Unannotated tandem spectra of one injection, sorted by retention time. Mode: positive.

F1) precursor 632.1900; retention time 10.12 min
High [> 30 %]: 223.089,225.188,371.218,373.114,374.142,375.076,447.173,449.115,597.135
Mid [5–30 %]: 206.987,208.881,224.057,226.156,227.223,228.248,356.137,357.156,358.119,359.111,372.233,390.916,445.369,448.217,595.420,596.481,612.484,614.977,617.510

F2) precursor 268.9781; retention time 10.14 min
High [> 30 %]: 109.932,149.154,152.808,205.855,230.985,248.995,252.966

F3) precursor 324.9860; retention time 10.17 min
High [> 30 %]: 215.146,289.091,307.305
Mid [5–30 %]: 121.125,127.110,134.825,137.045,139.077,155.092,171.195,179.036,181.056,235.293,238.217,247.078,253.201,267.125,279.170,281.202,283.244

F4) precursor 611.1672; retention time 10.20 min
High [> 30 %]: 355.006,356.000
Mid [5–30 %]: 210.128,282.200,285.880,329.268,344.253,356.988,363.228,437.053,453.262,474.770,513.181,516.837,535.428,537.608,539.928,551.139,552.245,553.271,553.969,557.521,569.030,576.395,580.928,593.213,594.435,595.820

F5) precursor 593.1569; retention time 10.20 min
High [> 30 %]: 355.056
Mid [5–30 %]: 371.106,577.070,584.941

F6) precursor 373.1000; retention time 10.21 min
High [> 30 %]: 268.996,287.007,357.067
Mid [5–30 %]: 266.999,267.998,283.049,285.010,286.010,301.058

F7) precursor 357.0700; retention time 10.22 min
High [> 30 %]: 287.007,357.068
Mid [5–30 %]: 266.999,267.999,268.996,285.010,286.010
Low [≤ 5 %]: 341.035

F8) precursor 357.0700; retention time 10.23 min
High [> 30 %]: 268.955,286.929
Mid [5–30 %]: 267.027,268.060,285.081,286.108,340.956
Low [≤ 5 %]: 271.021

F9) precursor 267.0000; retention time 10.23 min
High [> 30 %]: 266.999
Low [≤ 5 %]: 250.967

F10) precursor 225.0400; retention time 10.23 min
High [> 30 %]: 209.029
Mid [5–30 %]: 207.031,211.008

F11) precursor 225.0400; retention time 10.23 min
High [> 30 %]: 208.901
Mid [5–30 %]: 206.977,211.020

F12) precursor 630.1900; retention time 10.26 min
High [> 30 %]: 222.911,371.150,373.116,447.098,595.024
Mid [5–30 %]: 207.230,223.957,225.213,242.120,356.205,357.142,372.129,445.003,446.139,613.183
Low [≤ 5 %]: 355.205,391.154,431.349,595.749,612.433

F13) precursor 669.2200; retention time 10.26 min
High [> 30 %]: 223.108,268.182,373.335,399.004,446.919,473.256,485.319,538.360,547.000,592.028,605.867,652.847,654.115,660.764
Mid [5–30 %]: 371.149,382.824,400.988,584.043,597.740,651.903

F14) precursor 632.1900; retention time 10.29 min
High [> 30 %]: 223.083,225.107,227.195,357.078,373.077,374.155,375.047,449.099,597.142
Mid [5–30 %]: 224.164,226.054,255.310,359.122,371.228,372.163,391.257,445.105,447.127,448.174,516.497,595.850,611.946,614.267,615.164
Low [≤ 5 %]: 285.250,317.183

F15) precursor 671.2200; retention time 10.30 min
High [> 30 %]: 223.158,295.176,342.945,371.228,517.229,522.022,541.063,611.261,624.476,631.080,632.255
Mid [5–30 %]: 300.190,337.252,449.111,535.188,578.300,585.959,625.542

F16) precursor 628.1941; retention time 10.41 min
High [> 30 %]: 222.968,354.991,371.007,445.034
Mid [5–30 %]: 207.095,297.094,388.963,592.888,610.300,611.339
Low [≤ 5 %]: 225.079

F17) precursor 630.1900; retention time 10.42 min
High [> 30 %]: 371.151,373.069,447.073,595.067
Mid [5–30 %]: 223.058,224.200,225.125,227.008,357.159,372.385,445.115,446.179,520.622,544.969,569.889,570.614,579.070,611.683,612.575,613.339
Low [≤ 5 %]: 207.133,571.645

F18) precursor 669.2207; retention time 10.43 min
High [> 30 %]: 583.958,609.414,611.184,651.431,660.633
Mid [5–30 %]: 299.060,329.113,343.186,357.154,367.434,383.050,411.344,425.450,467.273,481.520,493.148,507.176,533.049,565.269,584.918,596.377,606.409,621.390,631.192,633.163,650.726,652.698,659.616

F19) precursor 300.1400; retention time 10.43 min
High [> 30 %]: 237.266,282.171,283.287
Mid [5–30 %]: 114.086,124.094,127.017,142.176,150.849,155.097,161.169,165.023,171.104,177.962,198.002,206.026,214.188,232.176,236.103,255.234,258.056,265.283,271.955,273.082
Low [≤ 5 %]: 181.168

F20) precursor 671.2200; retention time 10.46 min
High [> 30 %]: 535.123,556.432,586.224,586.944,611.270,635.398,636.434,652.946,653.657,654.449
Mid [5–30 %]: 320.894,357.185,371.219,455.194,481.297,507.839,529.124,541.520,582.945,585.566,596.706,597.576,608.434,613.219,624.313,625.417,627.157,632.969

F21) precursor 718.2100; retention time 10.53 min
High [> 30 %]: 371.142,633.156,634.199,658.331,660.233,682.731,699.831,700.710,701.490
Mid [5–30 %]: 296.262,392.733,473.373,504.412,545.241,560.097,573.378,578.406,581.154,603.912,620.261,627.629,648.793,655.121,657.525,659.030,668.064,693.095,709.709

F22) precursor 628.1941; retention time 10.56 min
High [> 30 %]: 222.964,355.019,371.002,445.106
Mid [5–30 %]: 297.064,326.107,415.248,542.869,543.810,593.043,610.338,611.334
Low [≤ 5 %]: 206.984,389.127,428.981,492.890

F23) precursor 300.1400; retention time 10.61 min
High [> 30 %]: 167.810,240.135,282.247,283.181
Mid [5–30 %]: 97.114,105.967,108.017,171.169,199.022,221.190,227.170,241.089,245.277,258.219,259.081,264.080,265.273,272.245
Low [≤ 5 %]: 141.162,145.127,206.039

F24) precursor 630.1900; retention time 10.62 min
High [> 30 %]: 223.221,225.052,371.162,373.100,377.168,447.217,545.088,595.007,611.667,612.440,613.300
Mid [5–30 %]: 207.147,208.194,208.947,224.080,282.794,355.210,356.129,357.057,372.057,395.266,415.206,439.291,545.997,567.104,572.672,593.689,610.598

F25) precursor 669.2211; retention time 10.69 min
High [> 30 %]: 328.834,499.083
Mid [5–30 %]: 158.944,297.166,353.333,413.809,549.156,656.839

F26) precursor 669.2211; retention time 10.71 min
High [> 30 %]: 357.174,533.294,584.056,584.960,609.358,611.499,650.558,651.583
Mid [5–30 %]: 299.218,301.234,335.124,343.116,367.278,381.149,382.994,495.303,525.919,539.328,568.973,581.394,583.286,591.629,606.287,625.261,627.167,637.213,652.571,660.362

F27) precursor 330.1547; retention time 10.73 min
High [> 30 %]: 207.055,313.113
Mid [5–30 %]: 122.876,144.985,169.065,186.074,238.149,244.929,256.153,258.123,268.262,269.164,270.226,271.197,272.128,289.074,295.274,312.151
Low [≤ 5 %]: 128.974,303.289

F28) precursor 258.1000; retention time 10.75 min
High [> 30 %]: 240.226,241.140
Mid [5–30 %]: 89.096,101.095,138.107,152.974,182.200,188.128,198.045,198.946,200.059,215.129,216.177,223.076,230.218
Low [≤ 5 %]: 111.106,147.106,189.032,239.160

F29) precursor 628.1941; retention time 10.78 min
High [> 30 %]: 102.091,133.087,166.795,180.873,180.907,230.185,244.153,264.307,326.237,328.259,328.830,413.732,561.080

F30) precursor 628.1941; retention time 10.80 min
High [> 30 %]: 222.935,371.002,444.953,592.949,610.571
Mid [5–30 %]: 207.003,244.188,297.002,308.784,326.205,354.969,388.741,415.205,542.979,544.050,565.233,568.188,569.286,570.224,576.867,577.476,584.418,590.952,609.805,611.333,619.939
Low [≤ 5 %]: 468.447,539.118

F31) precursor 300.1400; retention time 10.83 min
High [> 30 %]: 282.134,283.221
Mid [5–30 %]: 137.127,138.910,145.121,167.880,183.846,186.049,193.107,193.976,215.185,216.128,226.004,231.123,240.083,241.077,257.010,258.093,260.011,264.301
Low [≤ 5 %]: 106.026,108.016,123.080,244.838

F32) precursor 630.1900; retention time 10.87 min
High [> 30 %]: 371.128,372.984,545.028,595.285,612.479
Mid [5–30 %]: 223.062,223.936,349.995,357.084,371.962,395.199,415.270,416.305,445.148,447.019,486.970,494.052,495.049,500.219,508.846,545.931,567.159,570.029,571.116,572.251,594.661,611.553,613.558

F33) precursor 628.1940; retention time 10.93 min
High [> 30 %]: 93.878,102.091,118.103,133.085,244.155,324.676,328.836,415.511,448.919,527.324,567.676,582.387
Mid [5–30 %]: 125.118,250.742

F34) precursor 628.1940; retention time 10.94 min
High [> 30 %]: 223.021,371.115,445.059,543.084,593.201,610.397,611.441
Mid [5–30 %]: 207.018,225.082,326.234,355.073,372.138,385.212,386.272,415.243,496.473,498.544,514.663,544.023,565.023,570.247,575.448,591.883,592.537,609.608
Low [≤ 5 %]: 389.112,419.430,579.209

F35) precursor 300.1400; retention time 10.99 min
High [> 30 %]: 240.202,282.187,283.140
Mid [5–30 %]: 112.886,154.026,197.178,213.270,223.170,243.019,254.215,264.186
Low [≤ 5 %]: 79.094,100.034,203.149,238.129,242.051

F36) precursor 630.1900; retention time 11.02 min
High [> 30 %]: 223.095,225.015,357.129,371.154,372.163,373.100,447.170,493.905,545.098,545.966,570.510,571.495,572.282,595.332,611.692,612.469,613.357
Mid [5–30 %]: 208.829,355.168,366.323,395.219,446.540,487.502,510.132,569.591,573.099,587.253,594.597

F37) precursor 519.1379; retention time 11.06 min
High [> 30 %]: 149.045,281.051,299.062
Mid [5–30 %]: 147.065,167.055,221.085,223.063,326.964,341.016,344.977,359.029,415.035
Low [≤ 5 %]: 144.980,148.827,162.153,370.348,434.990,450.805

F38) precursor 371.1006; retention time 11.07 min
High [> 30 %]: 266.999,285.010,355.070
Mid [5–30 %]: 149.045,268.979,281.052,299.061

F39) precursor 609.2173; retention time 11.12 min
High [> 30 %]: 590.411,591.357,592.424
Mid [5–30 %]: 227.162,309.089,355.178,365.316,429.191,459.486,463.353,466.270,473.068,479.324,489.331,501.388,502.758,523.464,524.143,535.215,548.718,549.540,550.665,551.331,552.245,553.352,561.141,565.154,573.285

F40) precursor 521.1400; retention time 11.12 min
High [> 30 %]: 504.945
Mid [5–30 %]: 280.993,282.001,282.983,300.946
Low [≤ 5 %]: 299.090,502.556

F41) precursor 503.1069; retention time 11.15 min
High [> 30 %]: 147.066,149.045,281.051,299.062,326.966,344.976,415.037
Mid [5–30 %]: 167.056,221.084,239.095,341.018,359.028

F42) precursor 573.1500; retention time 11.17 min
High [> 30 %]: 573.147
Low [≤ 5 %]: 554.348

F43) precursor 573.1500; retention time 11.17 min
High [> 30 %]: 524.221,555.503,556.394,564.076
Mid [5–30 %]: 163.126,236.978,255.295,339.217,351.248,367.271,374.216,375.235,376.168,383.225,425.213,441.444,443.287,488.012,489.184,512.596,513.472,514.472,515.349,523.617,537.444,541.236,554.665,557.337

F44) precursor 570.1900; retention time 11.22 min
High [> 30 %]: 521.062
Mid [5–30 %]: 371.095,372.051,373.109,520.280,552.607,553.481
Low [≤ 5 %]: 507.022

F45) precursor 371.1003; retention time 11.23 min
High [> 30 %]: 266.999,285.010,355.070
Mid [5–30 %]: 149.045,281.051,299.062

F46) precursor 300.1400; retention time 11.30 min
High [> 30 %]: 282.199,283.216
Mid [5–30 %]: 95.035,99.104,106.126,111.947,113.007,126.134,135.074,156.979,160.970,168.171,199.087,200.107,206.930,210.124,212.081,221.266,223.086,241.184,245.121,255.191,258.119,259.007,262.097,264.814
Low [≤ 5 %]: 152.014,280.026

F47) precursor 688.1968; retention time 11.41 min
High [> 30 %]: 355.119,429.067,671.536
Mid [5–30 %]: 223.014,281.060,357.130,371.134,444.405,445.154,449.116,503.290,552.431,600.647,603.043,604.042,622.274,627.450,628.471,630.418,651.055,652.296,653.422,654.549,669.496,670.587
Low [≤ 5 %]: 468.338,587.388,656.940

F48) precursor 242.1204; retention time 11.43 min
High [> 30 %]: 182.132,223.957,225.119
Mid [5–30 %]: 81.048,98.002,100.122,105.078,126.047,128.088,138.892,142.061,164.149,169.030,173.172,174.921,178.210,183.021,199.947,206.063
Low [≤ 5 %]: 143.121,168.202,199.075

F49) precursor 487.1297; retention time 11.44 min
High [> 30 %]: 326.965,329.243,344.977,371.163
Mid [5–30 %]: 99.929,126.911,134.895,164.925,169.854,209.079,231.005,244.153,263.937,309.081,344.137,365.926,384.792,415.038,455.694,473.023

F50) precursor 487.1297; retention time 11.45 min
High [> 30 %]: 414.954,430.975,469.276
Mid [5–30 %]: 329.258,357.048,371.142,395.214,411.212,413.189,427.081,429.159,451.240,470.173,471.113
Low [≤ 5 %]: 355.161,399.191,402.148,443.154

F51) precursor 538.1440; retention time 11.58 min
High [> 30 %]: 128.168,128.954,149.044,150.053,189.815,223.060,262.293,281.052,283.050,369.990,417.036

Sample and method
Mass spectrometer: LTQ Velos ETD
This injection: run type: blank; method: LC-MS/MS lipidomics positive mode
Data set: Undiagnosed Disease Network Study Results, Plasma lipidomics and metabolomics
